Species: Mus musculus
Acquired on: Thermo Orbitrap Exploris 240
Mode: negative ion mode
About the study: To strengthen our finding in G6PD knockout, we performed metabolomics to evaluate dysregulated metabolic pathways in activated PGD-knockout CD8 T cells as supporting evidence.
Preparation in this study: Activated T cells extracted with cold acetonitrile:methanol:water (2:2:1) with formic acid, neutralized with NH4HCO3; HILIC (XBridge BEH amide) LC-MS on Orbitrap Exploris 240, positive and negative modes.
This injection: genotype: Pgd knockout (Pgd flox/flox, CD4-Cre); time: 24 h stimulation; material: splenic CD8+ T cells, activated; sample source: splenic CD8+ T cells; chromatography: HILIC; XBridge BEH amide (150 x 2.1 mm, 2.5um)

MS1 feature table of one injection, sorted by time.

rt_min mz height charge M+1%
8.84 424.066 7.3e4 1 19
8.84 281.112 7.2e4 - -
8.84 575.092 4.5e4 - -
8.84 132.092 3.9e4 - -
8.84 408.089 3.7e4 1 44
8.84 129.019 3.6e4 - -
8.84 296.037 3.5e4 - -
8.85 129.032 2.4e5 1 9
8.85 225.934 9.5e4 - -
8.85 216.968 7.5e4 - -
8.85 228.961 6.9e4 - -
8.85 316.864 3.6e4 - -
8.85 149.046 3.3e4 - -
8.87 227.961 6.2e5 1 5
8.87 581.109 3.3e5 1 22
8.87 202.079 2.8e5 - -
8.87 190.037 9.3e4 1 9
8.87 196.023 9.1e4 - -
8.87 320.044 7.6e4 - -
8.87 311.044 5.8e4 - -
8.87 315.050 5.3e4 - -
8.87 114.056 4.6e4 - -
8.87 308.045 4.5e4 - -
8.87 417.150 4.4e4 - -
8.87 317.045 4.3e4 - -
8.87 225.966 3.9e4 - -
8.87 122.033 3.7e4 - -
8.87 559.127 3.4e4 - -
8.87 163.061 3.4e4 - -
8.89 210.038 3.4e5 1 10
8.89 295.034 2.8e5 - -
8.89 446.058 1.6e5 - -
8.89 509.146 1.2e5 1 27
8.89 748.108 4.0e4 1 39
8.89 322.042 3.7e4 - -
8.90 128.032 5.0e5 - -
8.90 227.693 2.1e5 - -
8.90 128.040 1.8e5 1 16
8.90 128.042 1.1e5 - -
8.90 732.134 8.1e4 1 39
8.90 128.044 7.1e4 - -
8.92 685.201 3.5e5 1 36
8.92 641.091 6.3e4 1 39
8.92 667.191 5.8e4 - -
8.92 488.042 4.6e4 - -
8.92 259.082 3.7e4 - -
8.94 362.119 5.6e4 1 28
8.95 73.030 1.1e5 - -
8.95 344.046 7.4e4 - -
8.97 302.001 1.8e5 - -
8.97 165.991 4.0e4 - -
8.99 452.066 7.8e4 1 24
8.99 158.046 5.6e4 - -
9.01 150.017 3.3e5 - -
9.01 301.042 2.7e5 1 10
9.01 105.019 9.7e4 - -
9.02 123.902 7.2e5 - -
9.02 94.981 6.2e5 - -
9.02 112.986 4.0e5 - -
9.02 337.019 6.4e4 - -
9.04 243.062 4.7e5 1 9
9.04 76.970 7.8e4 - -
9.08 89.025 1.7e5 - -
9.08 260.023 6.7e4 - -
9.09 134.865 6.6e5 - -
9.09 265.075 2.1e5 - -
9.09 185.994 2.1e5 - -
9.09 323.024 9.0e4 1 11
9.09 91.031 6.1e4 - -
9.11 146.046 6.3e5 - -
9.11 187.991 6.6e4 - -
9.13 207.976 5.0e4 - -
9.15 136.863 1.7e5 - -
9.15 212.018 5.1e4 - -
9.16 102.020 3.4e5 - -
9.18 132.030 7.8e5 - -
9.18 190.010 1.1e5 - -
9.20 232.020 2.2e5 - -
9.20 255.982 9.4e4 - -
9.22 94.981 6.2e5 - -
9.24 194.906 5.9e4 - -
9.26 148.044 5.6e5 - -
9.26 151.061 4.1e5 - -
9.26 212.091 3.3e5 - -
9.27 272.013 3.7e4 - -
9.29 125.900 4.8e5 - -
9.29 89.026 3.7e4 - -
9.31 212.091 4.1e5 - -
9.31 112.986 3.9e5 - -
9.31 280.104 1.2e5 1 10
9.31 211.082 4.1e4 - -
9.33 94.981 6.3e5 - -
9.33 119.017 2.5e5 - -
9.33 283.164 6.9e4 1 12
9.33 226.075 3.9e4 - -
9.35 123.902 7.0e5 - -
9.35 151.061 5.2e5 1 5
9.35 121.030 4.7e5 - -
9.35 170.080 1.2e5 - -
9.35 382.116 6.2e4 - -
